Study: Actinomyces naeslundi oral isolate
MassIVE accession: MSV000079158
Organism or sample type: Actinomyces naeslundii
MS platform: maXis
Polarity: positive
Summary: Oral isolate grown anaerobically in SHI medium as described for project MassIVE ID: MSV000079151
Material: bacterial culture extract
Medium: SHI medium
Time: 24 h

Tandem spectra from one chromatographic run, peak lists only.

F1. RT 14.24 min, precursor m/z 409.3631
(135.0006, 18) / (158.9645, 11) / (203.0350, 12) / (205.0791, 9) / (216.9185, 9) / (243.9434, 11) / (270.9752, 18) / (271.9757, 10) / (283.2422, 10) / (326.3530, 8) / (338.3361, 10) / (342.0583, 8) / (407.3976, 9) / (409.3645, 100)

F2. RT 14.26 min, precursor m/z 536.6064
(135.0040, 12) / (196.0046, 13) / (216.9221, 14) / (226.9528, 23) / (271.9910, 12) / (312.3550, 12) / (381.3322, 14) / (424.3209, 15) / (492.5378, 17) / (494.5259, 12) / (495.2699, 14) / (533.5054, 15) / (534.5467, 16) / (536.6093, 100)

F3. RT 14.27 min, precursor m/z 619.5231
(121.1013, 49) / (226.9488, 81) / (313.2173, 49) / (351.9641, 51) / (413.9733, 95) / (476.0067, 68) / (477.9870, 69) / (496.0333, 49) / (540.0016, 100) / (616.5253, 68) / (616.5604, 51) / (616.5895, 54) / (617.1912, 60) / (617.5020, 51)

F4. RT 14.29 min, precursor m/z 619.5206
(150.1303, 55) / (171.9568, 70) / (289.9410, 71) / (292.9309, 56) / (329.2030, 52) / (393.9850, 88) / (415.9706, 54) / (455.9922, 62) / (475.9993, 72) / (477.9986, 51) / (540.0070, 89) / (558.0256, 100) / (617.4594, 71) / (619.5170, 95)

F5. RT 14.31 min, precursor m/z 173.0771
(130.9731, 6) / (134.0959, 5) / (135.1019, 14) / (145.0771, 6) / (150.9799, 5) / (157.0884, 5) / (158.9714, 5) / (159.0953, 6) / (160.1035, 6) / (171.0239, 6) / (173.0789, 100)

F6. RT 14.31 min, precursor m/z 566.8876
(109.0993, 32) / (129.9865, 55) / (158.9634, 34) / (217.1041, 36) / (226.9514, 100) / (298.3411, 31) / (362.9240, 87) / (430.9112, 61) / (431.9079, 51) / (520.5715, 32) / (527.3958, 38) / (564.4753, 32) / (564.6109, 39) / (564.6491, 68)

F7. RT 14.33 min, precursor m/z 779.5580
(121.0883, 13) / (127.0399, 14) / (129.9819, 13) / (135.0009, 16) / (225.1626, 13) / (362.9325, 14) / (447.9096, 13) / (495.3425, 19) / (523.3316, 18) / (593.3768, 13) / (710.3773, 13) / (721.5239, 13) / (777.4090, 14) / (779.5641, 100)

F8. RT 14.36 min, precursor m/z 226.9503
(90.9737, 45) / (100.0746, 43) / (109.1013, 34) / (114.1284, 40) / (115.9621, 47) / (152.1047, 58) / (158.9634, 49) / (165.1642, 51) / (166.1607, 39) / (183.1897, 39) / (225.1420, 100)

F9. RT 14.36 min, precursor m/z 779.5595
(150.1286, 11) / (226.9490, 9) / (285.0716, 6) / (371.1760, 6) / (458.3225, 6) / (497.3095, 11) / (498.3105, 8) / (522.5939, 6) / (523.3231, 10) / (524.3281, 6) / (617.5249, 9) / (711.3753, 12) / (769.6383, 6) / (779.5615, 100)

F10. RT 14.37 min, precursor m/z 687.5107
(135.0009, 14) / (141.0966, 17) / (150.1297, 14) / (226.9498, 21) / (339.1570, 13) / (375.9303, 14) / (464.9161, 16) / (508.8860, 14) / (619.5246, 100) / (620.5295, 26) / (628.7506, 18) / (646.0297, 18) / (649.4081, 13) / (685.4423, 44)

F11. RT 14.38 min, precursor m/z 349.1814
(142.0651, 10) / (150.1205, 13) / (164.1401, 10) / (216.9193, 10) / (226.9459, 6) / (230.0566, 8) / (265.9573, 13) / (307.2059, 8) / (346.2046, 5) / (347.1632, 10) / (347.2199, 12) / (349.1829, 100)

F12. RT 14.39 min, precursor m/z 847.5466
(150.1252, 16) / (226.9428, 11) / (226.9548, 11) / (475.3265, 18) / (497.3092, 12) / (779.5637, 100) / (780.5663, 67) / (781.5572, 16) / (801.5517, 12) / (802.5459, 16) / (807.5782, 11) / (843.6816, 13) / (844.0519, 17) / (847.5521, 24)

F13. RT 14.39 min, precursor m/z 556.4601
(107.0633, 55) / (136.1131, 52) / (158.9638, 100) / (190.0983, 58) / (216.9218, 58) / (226.9559, 53) / (237.0825, 57) / (254.2839, 49) / (273.2542, 55) / (284.9102, 81) / (324.2924, 57) / (516.5100, 67) / (553.6464, 63) / (554.5571, 78)

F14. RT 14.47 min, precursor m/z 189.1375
(106.0606, 6) / (124.0738, 6) / (134.0955, 65) / (143.0774, 6) / (148.1160, 6) / (149.1200, 65) / (150.1234, 11) / (158.0953, 7) / (160.1083, 11) / (173.1055, 5) / (174.1170, 5) / (175.1299, 14) / (187.0862, 6) / (189.1381, 100)

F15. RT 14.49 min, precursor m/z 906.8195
(146.9875, 16) / (226.9512, 100) / (270.9816, 19) / (294.9445, 19) / (301.2144, 15) / (304.9842, 15) / (341.8816, 17) / (430.9129, 26) / (479.8905, 16) / (500.8986, 16) / (566.8870, 16) / (569.4930, 17) / (634.8720, 19) / (774.5422, 19)

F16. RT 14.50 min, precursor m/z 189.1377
(91.0477, 5) / (100.9544, 5) / (107.0797, 5) / (134.0954, 47) / (135.0992, 11) / (136.1037, 4) / (145.0626, 4) / (148.1107, 9) / (149.1196, 52) / (150.1219, 15) / (159.0974, 4) / (173.1109, 6) / (174.1272, 4) / (189.1385, 100)

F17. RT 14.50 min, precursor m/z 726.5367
(95.0852, 14) / (107.0859, 15) / (120.9634, 18) / (150.1246, 27) / (164.0086, 19) / (258.9128, 13) / (563.5416, 18) / (564.5355, 14) / (585.5220, 14) / (589.5518, 68) / (592.8120, 17) / (683.5075, 18) / (685.4105, 14) / (726.5410, 100)

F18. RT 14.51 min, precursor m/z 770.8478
(135.1049, 11) / (158.9688, 14) / (169.1938, 10) / (184.8960, 10) / (226.9519, 100) / (270.9812, 18) / (362.9278, 17) / (430.9159, 23) / (469.9344, 9) / (498.9063, 20) / (566.8867, 11) / (731.4970, 14) / (767.5799, 15) / (768.5479, 25)

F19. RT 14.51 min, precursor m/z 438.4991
(136.1082, 9) / (200.2402, 8) / (219.1704, 5) / (219.9223, 9) / (226.9489, 8) / (242.2431, 11) / (243.9405, 12) / (290.1477, 13) / (304.9814, 8) / (306.1568, 9) / (371.1643, 6) / (434.8477, 8) / (436.4095, 12) / (438.5029, 100)

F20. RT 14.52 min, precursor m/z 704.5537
(158.9633, 36) / (184.0723, 25) / (226.9467, 48) / (294.9378, 12) / (308.2970, 14) / (362.9252, 18) / (430.9135, 22) / (498.8970, 14) / (563.5344, 100) / (564.5379, 68) / (565.5412, 22) / (566.5441, 12) / (569.4475, 12) / (704.5562, 41)

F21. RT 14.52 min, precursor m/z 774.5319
(150.1281, 29) / (158.9623, 17) / (167.9782, 22) / (185.9874, 16) / (194.9962, 12) / (226.9502, 30) / (301.9074, 12) / (328.2305, 14) / (430.9131, 32) / (498.8938, 16) / (735.5991, 11) / (771.5261, 11) / (771.5757, 14) / (774.5337, 100)

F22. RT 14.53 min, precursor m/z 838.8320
(150.1236, 15) / (158.9601, 26) / (197.0833, 13) / (226.9485, 100) / (227.9563, 17) / (362.9253, 32) / (430.9132, 22) / (566.8835, 18) / (614.6294, 14) / (634.8647, 17) / (702.8425, 28) / (773.6251, 14) / (774.5292, 28) / (835.6398, 14)
